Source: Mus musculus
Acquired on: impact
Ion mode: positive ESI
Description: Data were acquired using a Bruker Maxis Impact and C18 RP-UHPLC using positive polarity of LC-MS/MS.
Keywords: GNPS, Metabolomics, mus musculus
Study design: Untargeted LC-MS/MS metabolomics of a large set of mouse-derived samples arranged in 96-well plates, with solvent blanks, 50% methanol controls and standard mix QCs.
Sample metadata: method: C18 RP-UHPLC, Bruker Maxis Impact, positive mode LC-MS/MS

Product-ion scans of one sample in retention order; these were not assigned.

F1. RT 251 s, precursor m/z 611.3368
STRONG, above 25% of base peak: [245.1090,197.1250,296.1913]
WEAK, below 25%: [342.1752,583.3138,395.2581,169.1299,455.2557,246.1125,120.0779]

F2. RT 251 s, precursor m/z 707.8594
STRONG, above 25% of base peak: [417.1701,256.1384,136.0736,284.1343,303.0921,249.1548,159.0881,320.1151,183.1451,129.0994]

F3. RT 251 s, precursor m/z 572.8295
STRONG, above 25% of base peak: [229.1507,259.1241]
WEAK, below 25%: [110.0691,343.1568,199.1394,565.3024,171.1460,230.1528,342.1750,365.1870]

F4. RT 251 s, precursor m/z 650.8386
STRONG, above 25% of base peak: [337.2163,430.2214,136.0721,217.1292,365.2130,212.0979,235.1403,155.0787,183.1468,129.0999]

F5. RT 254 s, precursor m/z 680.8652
STRONG, above 25% of base peak: [229.1504]
WEAK, below 25%: [217.0778,230.1538,189.0835,110.0685,251.1457,672.3076,316.1441,70.0638,171.0732]

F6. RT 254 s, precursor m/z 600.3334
STRONG, above 25% of base peak: [136.0724,120.0784,183.1460]
WEAK, below 25%: [129.1000,132.0988,339.1965,86.0948,211.1412,591.3054,231.1656]

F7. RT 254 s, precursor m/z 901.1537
STRONG, above 25% of base peak: [471.2481,226.1146]
WEAK, below 25%: [581.2832,472.2510,454.2218,482.2162,340.1555,341.1417,413.2327,411.1797]

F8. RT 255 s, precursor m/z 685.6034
STRONG, above 25% of base peak: [229.1502,199.1775,230.1536,86.0950]
WEAK, below 25%: [227.1720,217.0776,187.0669,129.1001,300.1492,171.1102]

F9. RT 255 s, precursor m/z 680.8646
STRONG, above 25% of base peak: [229.1507]
WEAK, below 25%: [217.0781,230.1532,110.0687,189.0836,251.1451,70.0639,171.0731,672.3093,316.1450]

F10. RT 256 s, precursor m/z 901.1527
STRONG, above 25% of base peak: [471.2478,226.1145,581.2834]
WEAK, below 25%: [472.2495,482.2156,454.2215,340.1556,341.1400,413.2315,411.1824]

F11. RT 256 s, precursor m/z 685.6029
STRONG, above 25% of base peak: [229.1509,199.1763,86.0944,129.0982,230.1530]
WEAK, below 25%: [187.0681,227.1721,70.0642,110.0680,217.0807]

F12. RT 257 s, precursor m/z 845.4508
STRONG, above 25% of base peak: [217.0788,234.1044,216.0942,211.1412,557.3199,242.1436,615.3192,809.3680,86.0952,183.1445]
